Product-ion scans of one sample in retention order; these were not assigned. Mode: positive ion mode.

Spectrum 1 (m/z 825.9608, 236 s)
strong (>30%): 344.185 583.325 725.420 227.106
medium (5-30%): 230.118 296.200 331.165 199.112 345.188 707.410 584.327 626.352 455.267 726.423 197.133 229.122 395.267 342.184

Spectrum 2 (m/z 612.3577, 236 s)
strong (>30%): 199.149 344.184 171.154 583.326 227.106 199.113 342.185 245.127 455.267 584.329 229.123
medium (5-30%): 229.159 70.072 120.086 427.271 472.296 72.088 217.136

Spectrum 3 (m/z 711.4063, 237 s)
strong (>30%): 344.185 227.107 496.315 397.247 583.326 199.112
medium (5-30%): 298.180 345.188 455.267 229.122 584.327 342.185 247.133 497.317 296.201 70.072 245.120 197.133

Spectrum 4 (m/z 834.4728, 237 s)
strong (>30%): 344.185 583.327 230.118 725.420 244.133 227.107
medium (5-30%): 245.119 296.201 229.158 345.188 331.164 707.410 726.424 584.329 455.268 626.353 199.112 197.133

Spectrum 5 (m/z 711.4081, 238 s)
strong (>30%): 344.185 227.107 199.112 397.247 583.325 496.315 298.179
medium (5-30%): 229.122 345.188 455.267 342.185 584.327 70.072 497.318 398.250 245.122 197.132 247.133

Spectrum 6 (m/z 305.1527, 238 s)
strong (>30%): 132.050 158.066 130.070 219.081 157.081 174.059
medium (5-30%): 175.091 172.116 243.154 146.065 133.054 202.055 200.111 173.076 145.080 156.051 186.131 131.075

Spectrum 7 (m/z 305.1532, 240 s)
strong (>30%): 158.064 130.071 132.049 219.081 157.081
medium (5-30%): 175.091 146.064 174.058 173.075 172.117 243.150 133.054 144.085 186.133 203.087 198.132 159.067 186.078

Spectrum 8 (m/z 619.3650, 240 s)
strong (>30%): 540.008 558.018 477.992
medium (5-30%): 213.164 344.185 583.327 475.993 185.169 393.973 227.107 455.987 415.975 229.158 455.269 199.112 245.130 413.977 342.183

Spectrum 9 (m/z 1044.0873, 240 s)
strong (>30%): 245.117 827.431 583.325
medium (5-30%): 828.434 584.329 246.120 455.268 1032.612 342.184 355.164 373.175 638.352 865.479 472.294 1033.612 829.436
weak (<5%): 926.500 356.149

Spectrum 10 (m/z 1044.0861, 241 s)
strong (>30%): 245.117 827.431 583.326
medium (5-30%): 828.434 584.328 246.120 455.268 1032.610 342.184 355.165 638.353 373.175 865.480 472.294 1033.614
weak (<5%): 829.437 555.330 486.271

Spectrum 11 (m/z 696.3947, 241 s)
strong (>30%): 245.118 200.144 583.326
medium (5-30%): 342.184 455.267 638.351 70.072 120.086 584.329 228.138 217.138 409.248 427.275 246.121 229.159 472.296 195.117 620.342

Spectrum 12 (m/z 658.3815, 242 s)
strong (>30%): 245.118 583.326 342.184 344.184
medium (5-30%): 455.268 229.158 217.137 120.087 227.108 296.200 70.071 246.121 197.133 169.139 584.327 183.154 211.149 427.269

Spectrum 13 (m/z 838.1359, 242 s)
strong (>30%): 245.117 583.325
medium (5-30%): 653.363 827.430 453.248 455.268 584.328 342.184 340.165 638.353 246.120 828.435 226.123 472.294 296.200 654.366 635.353 555.331

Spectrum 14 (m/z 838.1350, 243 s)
strong (>30%): 245.117 583.324
medium (5-30%): 827.431 653.363 455.266 453.248 340.165 342.185 246.120 584.327 638.351 226.123 828.434 472.293 296.200 70.072 197.132 555.330

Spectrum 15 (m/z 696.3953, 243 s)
strong (>30%): 245.117 200.143
medium (5-30%): 583.325 342.185 229.157 638.352 455.267 70.071 86.102 584.328 472.296 120.086 228.138 217.137 409.247 427.271 195.119 308.197

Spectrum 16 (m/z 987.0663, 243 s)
strong (>30%): 245.117 583.325
medium (5-30%): 827.431 455.267 246.120 584.329 828.433 342.183 355.165 751.436 472.294 373.174 229.158 344.185
weak (<5%): 638.350 555.331 829.435 456.272

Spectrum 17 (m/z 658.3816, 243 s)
strong (>30%): 245.118 583.324
medium (5-30%): 342.185 70.072 229.158 455.268 344.184 217.137 211.148 120.086 197.132 246.121 584.331 183.153 427.275 227.107 86.102 195.117

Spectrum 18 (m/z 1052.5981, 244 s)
strong (>30%): 245.117 827.430 583.325
medium (5-30%): 828.434 584.329 455.268 246.120 342.184 373.174 1032.614 355.165 941.012 638.353 941.515 472.294 229.158 829.439 926.500

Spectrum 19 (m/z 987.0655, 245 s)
strong (>30%): 245.117 583.326
medium (5-30%): 827.430 342.184 584.329 246.121 455.267 828.433 355.163 344.185 751.436 472.293 229.159 373.176
weak (<5%): 638.354 356.149 314.193 555.330

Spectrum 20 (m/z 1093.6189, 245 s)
strong (>30%): 344.184 926.500
medium (5-30%): 583.326 927.501 227.106 345.188 1032.611 584.328 472.242 455.267 865.477 928.504 638.351 342.184 199.112 229.122 454.230 1033.611

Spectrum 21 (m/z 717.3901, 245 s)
strong (>30%): 245.116 244.133 229.158 583.322 281.227 344.187 455.272 183.155 409.210
medium (5-30%): 227.107 169.138 253.231 342.185 508.277 211.149 70.072 215.141 477.346

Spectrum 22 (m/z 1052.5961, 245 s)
strong (>30%): 245.117 583.325 827.430
medium (5-30%): 584.327 828.434 344.185 246.120 455.268 373.174 342.186 229.158 638.354 355.163 227.106 472.291 829.432 1032.610 230.117

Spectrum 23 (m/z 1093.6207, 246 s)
strong (>30%): 344.185 926.498
medium (5-30%): 583.325 927.502 227.106 345.187 584.328 1032.609 472.242 455.267 638.351 865.478 342.184 928.504 199.112 454.232 229.122 247.133

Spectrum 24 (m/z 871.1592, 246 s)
strong (>30%): 344.184 583.325
medium (5-30%): 227.107 653.362 453.247 345.187 584.327 340.165 455.266 638.351 342.183 199.112 229.122 654.366 226.123 635.352 296.201 472.294

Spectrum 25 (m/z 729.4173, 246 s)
strong (>30%): 344.185 200.144 583.326 227.106 342.185 455.267 638.355 199.112
medium (5-30%): 245.130 228.139 584.329 229.123 217.138 345.188 183.117 70.072 472.293 229.159

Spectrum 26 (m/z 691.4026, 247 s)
strong (>30%): 583.325 344.184 342.184 227.106 455.269 245.126 199.111 229.159 584.330 70.072 427.275 638.350 217.137 472.296
medium (5-30%): 120.085 211.146 183.153 229.121

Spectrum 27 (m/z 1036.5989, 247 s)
strong (>30%): 344.184
medium (5-30%): 583.325 926.499 227.106 345.188 927.499 584.327 455.267 342.184 199.112 472.243 751.434 229.121 472.293
weak (<5%): 247.133 454.231 928.504 326.175

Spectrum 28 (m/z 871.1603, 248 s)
strong (>30%): 344.185 583.326 227.106
medium (5-30%): 653.364 453.247 340.164 345.188 584.329 342.184 455.267 638.351 199.112 226.122 654.367 229.121 197.132 454.239 296.200

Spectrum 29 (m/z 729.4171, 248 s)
strong (>30%): 344.184 200.144 583.324 227.107 199.112 342.183 229.159 455.266 638.351 584.329
medium (5-30%): 229.123 345.188 245.128 228.139 70.072 537.305 183.117 472.299

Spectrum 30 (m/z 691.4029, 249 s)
strong (>30%): 583.323 344.185 229.158 455.267 342.184 227.107 70.072 211.148 245.123 183.153 584.328 427.274 197.132 472.291 199.110 229.122
medium (5-30%): 217.138 638.356

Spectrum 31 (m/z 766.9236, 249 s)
strong (>30%): 409.211 344.185 508.279 583.326 381.217 169.138 310.143 227.106 584.328
medium (5-30%): 455.267 410.214 509.281 607.346 480.285 345.189 342.185 199.112 197.133

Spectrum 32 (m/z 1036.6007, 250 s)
strong (>30%): 344.185
medium (5-30%): 926.501 583.326 227.107 345.187 927.504 584.329 342.182 472.242 455.268 199.112 229.121 751.437 454.231 472.294
weak (<5%): 247.133 928.504 245.119

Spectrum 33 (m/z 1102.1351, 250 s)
strong (>30%): 344.185 926.499 583.326
medium (5-30%): 927.502 227.107 345.188 245.118 584.328 472.241 1032.611 199.113 455.270 638.354 928.503 342.182 229.122 229.158 358.201

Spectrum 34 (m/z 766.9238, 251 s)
strong (>30%): 409.211 344.185 508.280 583.326 381.216 310.143 169.138 227.106
medium (5-30%): 584.328 410.214 455.268 342.185 509.281 480.285 607.348 199.113 345.186 292.132

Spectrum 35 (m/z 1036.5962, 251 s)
strong (>30%): 344.184 583.326
medium (5-30%): 926.500 227.107 345.188 927.500 584.329 455.268 472.243 229.122 199.112 342.185 751.438 229.159 247.133
weak (<5%): 472.296 454.230 245.117

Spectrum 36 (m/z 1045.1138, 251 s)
strong (>30%): 344.185 245.117 583.325
medium (5-30%): 926.499 827.431 227.106 345.188 927.498 584.328 455.269 229.159 342.182 472.243 472.293 828.436 199.111 751.432 1032.608

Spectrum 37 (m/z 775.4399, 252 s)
strong (>30%): 344.185 409.211 583.326 508.279 324.101 229.158 381.216 296.106 169.137 227.107 245.118 310.144
medium (5-30%): 455.269 584.331 342.184 607.349 197.133 183.153

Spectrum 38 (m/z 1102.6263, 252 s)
strong (>30%): 344.185 926.498 583.326
medium (5-30%): 927.503 227.107 345.188 245.118 584.328 455.266 472.241 1032.607 229.158 638.350 342.183 990.553 230.117 472.293 928.504

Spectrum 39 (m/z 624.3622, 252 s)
strong (>30%): 622.030
medium (5-30%): 540.008 229.158
weak (<5%): 477.991 558.019 475.996 393.972 455.989 283.134 415.975 413.978 541.010 331.956

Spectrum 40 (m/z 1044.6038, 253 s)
strong (>30%): 344.184 245.118 583.326
medium (5-30%): 926.499 827.430 227.105 345.188 584.330 229.159 927.499 455.268 472.241 246.122 342.185 828.434 1032.615 244.131 355.164

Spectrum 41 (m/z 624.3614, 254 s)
strong (>30%): 622.031
medium (5-30%): 540.008
weak (<5%): 477.992 558.018 229.159 393.973 475.994 455.989 413.980 415.976 541.010 331.957 351.964

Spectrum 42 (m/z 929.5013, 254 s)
strong (>30%): 344.185 229.159 583.326
medium (5-30%): 227.107 245.117 326.211 345.188 926.496 342.184 230.119 455.269 199.112 927.509 244.135 229.120 584.325 326.177 247.134

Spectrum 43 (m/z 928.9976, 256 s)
strong (>30%): 344.185 326.211 229.159 227.106 245.119 583.329
medium (5-30%): 345.188 244.133 230.120 926.515 584.325 86.102 455.270 326.176 439.293 70.072 199.112 183.154

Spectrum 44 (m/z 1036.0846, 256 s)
strong (>30%): 245.117 344.184 583.325 827.431
medium (5-30%): 638.350 1032.608 584.330 926.497 828.436 455.268 1033.612 409.248 229.159 227.106 342.185 927.503 345.186 230.120

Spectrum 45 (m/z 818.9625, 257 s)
strong (>30%): 344.184 227.106 229.159 710.426 583.327
medium (5-30%): 199.112 345.186 245.121 310.216 183.153 584.328 155.087 229.122 711.425 211.148 70.072 455.266 342.184

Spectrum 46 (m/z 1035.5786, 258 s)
strong (>30%): 245.118 583.324 827.430 344.186
medium (5-30%): 638.351 828.432 1032.604 584.328 229.160 455.267 926.500 342.185 537.305 227.107 345.189 308.200 246.121 409.245

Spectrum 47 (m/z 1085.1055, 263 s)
strong (>30%): 344.185 926.499 583.326
medium (5-30%): 1032.609 927.504 638.348 227.107 345.187 1083.553 584.330 1033.613 472.241 229.159 537.300 409.246 848.459 455.267 245.119

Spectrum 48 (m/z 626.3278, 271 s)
strong (>30%): 623.034
medium (5-30%): 624.036 273.139 183.153 541.011 301.134 211.149 622.032 229.160
weak (<5%): 326.211 478.993 206.060 559.021 70.072 476.996 274.140 540.011 542.008

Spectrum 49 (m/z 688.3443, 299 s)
strong (>30%): 335.154 363.148 183.154 211.148 268.074
medium (5-30%): 326.211 336.157 229.160 364.146 460.203 116.074 184.157 230.115 461.201 212.154
weak (<5%): 365.152 327.215 269.077

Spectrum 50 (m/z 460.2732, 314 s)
strong (>30%): 119.091 135.085
medium (5-30%): 120.095 107.092 136.087 91.061
weak (<5%): 147.071

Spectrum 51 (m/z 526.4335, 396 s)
strong (>30%): 133.092 89.066 327.206 177.117
medium (5-30%): 283.184 134.095 221.140

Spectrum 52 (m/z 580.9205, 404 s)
strong (>30%): 368.362 311.297 447.300 84.090

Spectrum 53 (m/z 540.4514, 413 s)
strong (>30%): 133.091 327.206 89.066
medium (5-30%): 177.116 239.157 134.095 283.178 221.143 328.207 283.277

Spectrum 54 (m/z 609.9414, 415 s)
strong (>30%): 175.138 117.096 233.176

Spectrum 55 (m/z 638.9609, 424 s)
strong (>30%): 117.096 175.137 233.181

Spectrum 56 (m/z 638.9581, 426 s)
strong (>30%): 117.096 175.138 233.180 447.302 291.215 313.208
medium (5-30%): 176.144 331.210

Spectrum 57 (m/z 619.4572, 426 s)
strong (>30%): 540.009 477.991
medium (5-30%): 558.020 475.997 415.976 455.988 393.972 413.980 541.010 331.958 351.963 289.946 457.982
weak (<5%): 353.957 269.941 478.989 373.967 287.948

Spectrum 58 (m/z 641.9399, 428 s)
strong (>30%): 641.940
medium (5-30%): 640.436 117.097 389.253

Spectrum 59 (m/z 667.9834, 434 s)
strong (>30%): 117.096 175.141 233.178
medium (5-30%): 255.157 311.300 176.142

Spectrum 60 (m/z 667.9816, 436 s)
strong (>30%): 117.096 175.138 233.177
medium (5-30%): 212.110 331.212 291.219 186.128

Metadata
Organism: Staphylococcus aureus
Mass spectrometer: maXis
Preparation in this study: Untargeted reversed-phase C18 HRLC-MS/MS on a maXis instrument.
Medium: RPMI
Method: RP-C18 untargeted LC-MS/MS, maXis
Dataset: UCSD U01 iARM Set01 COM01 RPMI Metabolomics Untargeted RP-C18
